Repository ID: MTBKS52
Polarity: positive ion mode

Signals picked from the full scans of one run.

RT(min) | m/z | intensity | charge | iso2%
2.86 | 132.107 | 1.4e1 | - | -
2.88 | 186.967 | 1.9e1 | - | -
2.88 | 142.972 | 6.1e0 | - | -
2.90 | 231.176 | 2.3e1 | - | -
2.90 | 112.018 | 9.1e0 | - | -
2.90 | 107.073 | 4.7e0 | - | -
2.91 | 112.967 | 6.1e0 | - | -
2.93 | 161.462 | 4.1e0 | - | -
2.94 | 243.146 | 2.9e1 | - | -
2.94 | 135.107 | 1.8e1 | - | -
2.94 | 115.968 | 7.1e0 | - | -
2.95 | 114.977 | 1.0e1 | - | -
2.95 | 436.075 | 6.1e0 | - | -
2.95 | 139.024 | 4.1e0 | - | -
2.96 | 139.969 | 7.1e0 | - | -
2.98 | 100.515 | 8.1e0 | - | -
2.98 | 158.009 | 1.4e1 | - | -
2.98 | 114.973 | 5.1e0 | - | -
2.98 | 149.029 | 4.5e0 | - | -
2.99 | 117.939 | 6.1e0 | - | -
3.00 | 112.023 | 7.0e0 | - | -
3.01 | 115.971 | 1.4e1 | - | -
3.01 | 117.961 | 5.3e0 | - | -
3.04 | 110.022 | 8.9e0 | - | -
3.04 | 126.967 | 4.4e0 | - | -
3.05 | 128.956 | 3.2e1 | - | -
3.06 | 100.516 | 1.2e1 | - | -
3.06 | 139.974 | 9.5e0 | - | -
3.07 | 155.006 | 3.4e1 | - | -
3.07 | 186.962 | 2.8e1 | - | -
3.08 | 185.992 | 1.5e1 | - | -
3.08 | 139.969 | 7.1e0 | - | -
3.09 | 112.019 | 8.3e0 | - | -
3.09 | 158.013 | 8.1e0 | - | -
3.09 | 115.963 | 7.1e0 | - | -
3.10 | 253.131 | 2.5e1 | - | -
3.10 | 107.076 | 8.1e0 | - | -
3.14 | 229.162 | 3.2e1 | - | -
3.14 | 102.096 | 2.6e1 | - | -
3.14 | 130.012 | 6.1e0 | - | -
